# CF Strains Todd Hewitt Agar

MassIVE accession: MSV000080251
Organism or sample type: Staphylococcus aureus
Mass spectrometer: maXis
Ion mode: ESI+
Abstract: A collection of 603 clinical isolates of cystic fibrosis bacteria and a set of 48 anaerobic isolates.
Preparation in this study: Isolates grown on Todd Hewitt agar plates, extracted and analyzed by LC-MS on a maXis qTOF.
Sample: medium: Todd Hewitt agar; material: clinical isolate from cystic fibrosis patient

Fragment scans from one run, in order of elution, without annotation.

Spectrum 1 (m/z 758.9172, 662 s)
756.891=59
756.831=48
701.813=49
554.646=92
498.563=53
479.450=46
453.454=46
424.462=56
335.368=58
313.228=100
295.209=53
293.193=46
289.254=48
257.210=61
229.170=63
223.195=46
195.185=45
115.130=48

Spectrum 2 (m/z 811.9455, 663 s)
811.945=100
809.908=18
491.512=15
487.562=16
477.521=16
450.485=18
436.420=21
431.493=15
430.480=40
374.394=22
361.299=15
338.305=21
335.312=19
334.308=43
332.301=15
320.287=19
276.285=18
193.201=14

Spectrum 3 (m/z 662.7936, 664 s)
662.794=100
604.827=6
550.620=27
541.676=6
511.795=7
510.791=12
489.539=8
478.528=11
461.194=7
421.480=11
420.487=15
337.321=6
295.316=14
277.297=6
193.240=8
124.073=7
95.126=7
87.081=7

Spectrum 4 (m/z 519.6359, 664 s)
519.634=100
516.587=35
504.714=12
493.197=9
479.316=10
411.433=16
363.329=12
356.753=12
346.870=15
251.276=11
250.253=9
237.248=17
149.092=12
140.051=13
137.160=12
131.127=12
123.138=13
87.044=12

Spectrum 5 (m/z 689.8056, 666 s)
689.809=100
686.821=18
635.843=14
557.700=17
407.453=14
358.412=13
356.230=17
355.229=19
332.354=21
314.336=31
299.194=17
293.309=14
268.310=17
220.179=12
204.164=12
202.160=23
184.142=15
118.150=13

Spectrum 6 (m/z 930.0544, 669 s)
930.052=100
912.379=13
911.400=13
871.997=29
870.140=12
870.006=35
848.006=26
661.713=13
657.301=11
625.641=11
591.640=11
406.359=14
373.283=11
339.157=12
233.278=24
206.229=15
200.225=14
124.143=15

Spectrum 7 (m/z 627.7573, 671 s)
625.714=21
563.582=11
562.615=12
395.460=22
317.132=11
290.331=11
231.192=11
214.170=17
213.167=100
195.153=20
193.202=32
185.163=25
184.964=18
177.166=23
140.137=12
139.134=21
95.128=16
72.920=13

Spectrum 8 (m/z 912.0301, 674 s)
912.027=100
909.969=19
908.051=8
907.983=10
851.974=8
747.836=8
744.867=17
659.556=8
626.722=8
477.535=11
437.294=11
433.424=18
420.376=11
416.411=13
415.403=25
387.393=14
378.359=14
218.174=9

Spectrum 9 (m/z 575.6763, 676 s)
575.674=100
573.729=21
573.658=32
573.606=13
527.587=18
513.625=13
508.559=13
463.497=14
391.442=13
384.472=16
350.920=13
323.161=13
269.286=34
251.266=24
233.257=17
176.139=15
134.155=14
90.870=14

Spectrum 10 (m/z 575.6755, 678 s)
575.676=100
573.730=11
573.668=24
573.607=15
515.623=18
423.449=12
403.457=16
391.446=11
371.314=17
269.288=23
251.270=36
234.252=14
233.249=21
224.268=11
223.269=18
194.208=11
187.224=16
151.104=12

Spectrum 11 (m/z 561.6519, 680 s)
561.654=100
559.758=62
559.621=31
515.537=16
514.652=12
457.494=13
450.487=18
449.480=41
408.416=13
338.314=19
337.305=29
326.309=15
315.023=14
307.257=16
284.913=14
254.995=15
177.170=13
105.123=14

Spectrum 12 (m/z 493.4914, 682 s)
493.492=100
490.527=8
483.308=6
429.046=5
382.347=31
381.344=88
357.094=5
288.169=5
270.197=6
269.189=26
251.183=5
227.003=5
223.185=5
215.222=6
184.927=6
177.205=7
175.068=7
135.029=5

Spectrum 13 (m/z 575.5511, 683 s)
575.547=100
573.532=19
573.485=17
517.528=27
515.509=33
465.425=17
391.363=28
305.228=25
269.236=27
253.239=33
251.220=45
235.217=41
233.203=27
205.199=23
176.102=22
137.161=24
132.130=17
77.059=19

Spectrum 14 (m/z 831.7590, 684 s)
831.766=100
829.765=84
828.740=67
827.781=21
774.717=18
770.720=11
745.720=12
538.497=11
511.395=13
427.122=11
352.244=15
335.235=16
334.239=38
332.290=12
316.229=12
295.181=20
277.168=19
103.143=11

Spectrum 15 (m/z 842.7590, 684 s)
842.757=100
840.802=27
839.793=26
784.768=20
783.749=27
762.756=8
731.619=12
649.620=10
439.388=7
408.280=7
364.260=9
363.029=8
346.240=9
337.310=7
308.214=10
203.178=9
200.161=8
87.080=9

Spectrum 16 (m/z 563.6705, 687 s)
563.668=100
561.653=14
561.565=30
560.669=6
539.959=6
516.532=8
515.540=13
493.597=6
458.460=6
457.476=8
452.509=13
451.496=38
449.476=12
405.440=6
339.318=10
337.309=11
300.075=5
227.050=8

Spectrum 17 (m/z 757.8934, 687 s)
757.897=100
754.898=15
753.887=24
701.795=10
647.660=14
630.292=11
466.482=10
458.469=11
341.272=11
266.242=10
264.236=17
233.281=11
231.000=11
228.056=10
225.168=23
175.108=24
173.096=10
134.032=10

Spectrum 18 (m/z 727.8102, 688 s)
723.874=13
706.797=13
686.740=23
685.725=14
667.822=13
666.827=18
663.759=19
662.748=20
661.748=35
659.862=15
659.786=24
658.924=14
658.784=100
657.774=18
596.653=14
512.572=22
340.350=18
185.212=21

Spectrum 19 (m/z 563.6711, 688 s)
563.671=100
561.767=4
561.651=12
561.606=9
561.561=15
560.758=7
560.631=5
542.736=4
515.529=7
493.595=5
488.018=4
452.499=10
451.500=27
417.659=4
339.327=6
337.302=8
132.062=4
118.137=4

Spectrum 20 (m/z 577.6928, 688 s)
577.694=100
575.676=70
518.654=9
515.627=28
465.526=9
463.498=11
306.298=10
271.305=21
269.291=8
253.286=27
222.135=12
207.258=31
189.242=13
187.224=9
176.141=9
135.172=9
127.130=29
93.105=8

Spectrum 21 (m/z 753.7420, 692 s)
753.739=61
751.700=44
750.698=80
749.694=100
696.671=32
690.666=38
689.662=70
667.685=22
644.553=26
600.056=19
591.495=21
584.525=28
321.224=30
320.216=86
265.182=23
264.180=27
256.186=23
164.044=23

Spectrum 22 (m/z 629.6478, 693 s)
629.647=100
627.745=2
627.693=4
626.677=2
580.051=2
577.693=2
572.243=3
469.483=3
357.308=3
347.788=2
335.196=3
260.285=2
227.049=3
221.236=2
213.204=2
193.088=2
153.123=2
134.074=2

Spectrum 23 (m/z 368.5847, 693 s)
366.218=75
302.832=69
250.266=100
184.975=92
176.142=78
133.040=39
53.904=92

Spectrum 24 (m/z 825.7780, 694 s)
825.777=100
813.694=4
756.710=4
661.613=4
658.652=4
478.427=5
477.423=11
407.307=4
390.300=8
389.335=8
389.292=18
388.330=18
346.295=5
345.293=23
318.300=4
317.287=6
315.274=5
303.280=5

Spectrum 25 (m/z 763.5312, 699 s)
763.528=100
761.516=37
760.548=9
707.485=12
702.523=15
701.501=10
432.183=9
395.245=10
380.239=9
350.146=10
265.105=9
264.124=9
262.108=11
200.119=9
179.059=9
175.128=9
132.870=9
87.042=9

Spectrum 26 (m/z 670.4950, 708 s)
670.497=26
588.445=18
587.447=36
586.524=12
586.438=72
533.381=12
532.375=12
531.372=24
530.376=100
475.397=11
475.313=28
474.391=11
474.360=11
474.315=96
340.278=12
239.055=10
192.108=10
177.087=11

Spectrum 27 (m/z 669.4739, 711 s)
587.444=29
586.440=100
580.962=13
558.397=14
531.383=35
530.489=13
530.443=13
530.375=93
475.316=43
474.313=88
469.800=13
418.251=14
267.082=13
263.208=12
239.067=15
181.049=12
109.065=13
83.058=12

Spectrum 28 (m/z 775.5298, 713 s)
775.532=100
772.580=18
664.406=19
520.359=14
467.308=17
459.383=15
433.246=15
432.242=15
361.183=21
321.151=15
293.171=13
293.147=15
281.138=14
265.069=22
248.189=16
215.124=16
169.098=16
115.072=17

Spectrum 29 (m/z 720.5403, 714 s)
720.544=100
609.475=15
609.412=14
608.410=41
587.441=21
586.434=23
564.424=57
531.383=19
530.380=29
496.292=15
452.295=19
436.266=19
384.808=13
280.152=21
270.145=13
234.154=13
130.159=25
115.074=13

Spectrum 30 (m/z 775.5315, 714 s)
775.529=100
773.583=21
773.530=20
736.927=15
674.520=15
515.332=13
470.903=14
315.331=15
298.171=17
267.079=23
265.065=13
264.153=15
248.151=13
247.066=17
242.296=14
206.140=15
125.133=13
86.095=13

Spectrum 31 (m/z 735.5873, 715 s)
735.589=42
651.466=16
578.460=14
574.010=14
511.333=15
465.337=15
461.904=16
411.278=14
392.265=26
391.259=100
317.185=17
289.205=18
279.135=35
251.132=15
241.062=15
226.947=15
184.062=15
85.100=14

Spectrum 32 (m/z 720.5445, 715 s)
720.544=100
718.565=17
608.457=14
608.413=37
587.436=19
586.445=22
564.427=13
531.378=17
530.372=18
475.322=16
453.302=18
414.314=13
392.283=15
390.265=12
296.326=14
280.152=19
274.182=13
234.153=19

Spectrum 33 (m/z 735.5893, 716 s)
735.591=33
733.550=14
678.478=11
677.489=21
651.532=11
578.474=14
577.461=17
521.398=64
497.282=12
410.275=14
409.268=23
392.259=25
391.260=100
303.130=11
289.190=12
279.132=34
226.949=14
158.959=16

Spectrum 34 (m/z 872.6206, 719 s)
872.619=100
870.727=14
870.606=51
862.575=12
763.574=12
592.368=12
533.992=12
532.320=21
509.303=12
438.184=14
335.159=13
289.205=15
288.196=43
229.142=14
223.763=15
221.151=12
215.144=12
142.120=14

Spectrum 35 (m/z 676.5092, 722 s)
676.508=100
674.503=43
645.370=20
616.491=35
614.474=15
594.506=23
582.991=16
565.372=18
514.170=15
505.350=19
482.379=22
352.241=18
332.258=16
216.865=15
195.142=15
153.052=18
152.030=15
90.979=15

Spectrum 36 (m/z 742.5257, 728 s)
742.527=100
740.499=23
739.506=24
702.437=26
701.431=24
645.396=24
632.404=21
631.061=18
630.392=25
438.269=20
371.209=18
359.257=20
315.149=18
285.109=19
260.131=20
235.131=18
189.078=19
151.111=26

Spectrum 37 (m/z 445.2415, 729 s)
445.240=100
443.336=17
443.296=23
404.379=15
399.238=22
345.185=13
341.192=13
273.078=15
228.133=15
185.081=16
184.979=12
176.063=15
175.031=15
174.049=16
167.065=15
158.967=12
107.967=14
90.979=15

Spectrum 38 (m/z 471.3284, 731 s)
471.328=100
469.385=11
468.421=11
429.271=13
401.151=10
369.257=9
319.238=10
305.178=9
305.067=8
287.171=9
226.191=10
216.944=9
216.924=10
197.021=8
191.024=9
179.027=11
176.063=10
71.086=10

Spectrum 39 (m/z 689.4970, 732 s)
689.498=100
687.550=4
686.542=3
578.374=9
577.371=27
505.333=3
466.245=4
465.246=11
444.902=3
353.123=3
296.150=3
242.074=3
239.065=3
216.917=5
176.069=4
160.033=3
158.965=4
107.963=3

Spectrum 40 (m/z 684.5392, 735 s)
577.379=22
497.287=15
359.229=14
351.196=14
314.132=14
313.124=53
295.116=22
265.136=14
258.031=14
241.065=24
239.789=15
239.055=100
229.064=18
221.046=21
203.122=15
178.055=22
177.053=16
126.903=14

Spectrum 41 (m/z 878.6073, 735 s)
878.606=26
876.775=21
876.611=100
875.744=18
875.591=97
874.629=71
873.629=18
807.025=16
705.468=13
619.441=16
568.475=13
365.119=15
349.265=15
341.101=14
323.108=21
310.994=15
200.123=15
129.041=13

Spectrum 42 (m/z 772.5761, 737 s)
772.576=100
770.548=11
769.568=12
716.517=11
663.413=14
555.407=13
483.398=12
481.338=17
424.267=18
391.285=32
362.920=13
325.097=22
285.097=16
267.086=31
266.132=11
265.068=21
249.083=10
238.045=11

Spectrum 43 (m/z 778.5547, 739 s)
778.552=100
776.597=18
776.543=69
775.537=43
774.628=16
774.565=28
520.364=17
393.290=18
341.155=26
334.129=21
318.130=25
316.116=21
285.095=18
267.085=33
249.071=23
226.953=22
179.071=16
169.054=17

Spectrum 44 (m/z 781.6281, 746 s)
779.524=20
778.559=20
674.458=15
522.401=16
521.402=17
410.211=27
392.209=17
391.261=26
354.163=19
336.145=100
334.126=20
331.685=15
319.131=22
291.139=20
244.133=16
216.921=16
203.125=16
169.049=19

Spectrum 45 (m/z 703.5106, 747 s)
703.511=100
701.552=21
701.506=16
701.427=72
701.118=15
700.541=28
646.367=36
645.363=50
520.361=17
519.360=41
487.372=15
475.283=16
362.919=14
280.199=15
269.168=20
241.070=14
226.951=30
162.048=19

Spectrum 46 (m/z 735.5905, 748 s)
735.590=34
733.531=18
651.542=17
624.406=20
623.460=15
577.453=17
540.948=15
539.413=18
523.398=21
521.394=100
410.279=14
409.272=32
392.262=45
391.259=53
363.267=15
279.129=22
226.953=21
200.122=16

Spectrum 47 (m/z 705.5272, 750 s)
705.532=100
703.510=92
702.436=23
646.350=15
644.501=16
521.368=14
519.414=16
336.691=13
335.234=14
324.195=20
277.176=23
228.079=13
226.952=33
216.211=13
194.128=16
153.089=14
134.035=13
111.086=15

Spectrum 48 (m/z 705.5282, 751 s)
705.529=100
703.511=59
676.693=11
645.517=16
643.479=20
592.375=11
533.385=12
297.209=16
280.194=14
279.192=15
271.166=15
228.815=13
226.951=10
211.050=11
195.137=10
162.051=16
123.118=11
91.859=10

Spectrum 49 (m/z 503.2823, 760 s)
503.284=100
501.365=14
501.351=12
475.314=10
457.275=13
353.047=13
348.898=12
252.871=11
252.160=10
238.892=10
184.892=16
176.068=10
172.029=15
167.098=13
163.146=10
162.048=10
132.985=10
98.921=11

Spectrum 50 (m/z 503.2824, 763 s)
503.282=100
457.275=16
402.306=13
371.158=22
318.666=15
270.891=14
252.868=16
184.887=15
180.058=15
176.067=22
174.132=16
168.899=20
162.994=16
162.048=21
158.020=15
146.977=14
120.003=15
96.919=15

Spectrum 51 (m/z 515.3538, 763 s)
515.348=100
513.414=23
513.328=16
432.974=18
411.235=19
375.202=16
353.219=20
309.185=15
275.851=21
256.275=15
255.077=15
216.915=15
189.157=16
184.889=16
177.088=23
176.068=45
162.057=15
135.005=26

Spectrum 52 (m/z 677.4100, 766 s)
677.406=100
564.383=18
535.332=15
439.877=18
406.252=18
328.231=14
326.896=15
310.102=15
293.989=15
244.045=17
240.154=15
226.955=14
218.923=13
176.066=38
166.862=15
158.961=14
135.008=14
117.067=16

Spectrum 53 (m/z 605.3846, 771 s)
605.385=25
603.405=41
539.407=15
538.403=40
537.396=100
522.025=12
491.333=15
447.291=15
372.227=12
355.134=16
339.787=19
299.057=25
279.967=12
239.098=12
199.148=12
114.100=15
94.063=11
87.041=13

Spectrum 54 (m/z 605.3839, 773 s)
603.408=41
603.326=17
602.456=21
561.464=12
557.294=13
539.394=12
538.398=45
537.396=100
479.376=15
475.345=13
458.315=13
393.266=13
371.242=15
311.114=13
221.093=11
194.122=16
182.051=13
107.089=15

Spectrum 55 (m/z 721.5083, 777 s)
719.561=18
718.558=26
686.490=10
685.434=100
657.433=11
607.391=12
558.862=10
551.329=11
538.403=13
505.368=9
387.027=9
330.236=10
231.142=10
203.129=9
158.128=10
123.975=10
121.064=11
87.044=10

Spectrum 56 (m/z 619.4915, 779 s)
619.488=100
617.470=73
617.390=15
594.904=11
583.376=12
573.370=16
505.432=11
505.351=11
370.045=10
331.222=13
298.025=12
234.129=10
228.954=13
226.943=11
216.918=13
176.063=12
175.034=10
129.105=12

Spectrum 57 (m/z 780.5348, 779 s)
665.475=15
664.455=39
663.456=100
608.389=19
607.393=69
589.374=14
563.285=14
553.341=16
552.330=27
551.322=45
495.266=19
377.258=15
362.925=15
311.191=14
291.191=14
255.169=14
228.130=17
215.145=18

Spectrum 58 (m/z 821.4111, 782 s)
687.439=33
686.439=64
685.434=100
685.370=6
650.417=6
543.734=6
500.949=5
490.547=5
488.331=5
305.094=6
293.951=5
255.064=5
229.137=6
226.959=6
158.120=5
156.139=6
155.122=7
154.119=6

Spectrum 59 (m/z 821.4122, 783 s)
705.338=4
703.443=6
688.443=5
687.445=15
686.438=56
686.287=6
685.440=100
680.695=5
645.464=4
644.934=4
363.932=4
360.818=5
324.298=4
266.171=4
244.840=5
162.102=4
158.155=5
144.080=5

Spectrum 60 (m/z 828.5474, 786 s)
701.406=11
687.429=12
685.431=16
664.473=10
663.462=10
662.419=11
607.394=11
551.339=10
495.275=9
445.527=10
340.215=13
168.145=15
167.099=29
166.099=100
165.103=27
149.088=17
124.087=14
95.054=15

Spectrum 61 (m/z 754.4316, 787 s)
687.445=24
686.445=74
685.440=100
664.456=19
663.441=24
609.388=14
608.393=19
607.511=11
607.394=25
496.269=14
495.271=16
399.228=15
261.169=15
120.966=12
115.077=12
90.091=13
88.049=13
87.041=15

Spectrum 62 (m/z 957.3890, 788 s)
945.790=6
686.444=11
685.438=13
649.400=7
452.673=7
391.369=6
298.022=6
295.187=6
294.936=15
292.951=6
291.187=6
228.963=7
226.951=100
222.159=8
206.895=12
158.964=11
90.976=5
57.934=6

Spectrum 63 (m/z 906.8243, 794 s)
687.703=15
686.429=37
663.544=15
663.449=28
634.877=23
577.509=23
566.868=16
551.330=15
498.901=16
442.807=14
430.914=26
247.168=78
247.114=20
243.286=48
242.282=100
226.949=46
206.143=17
124.087=26
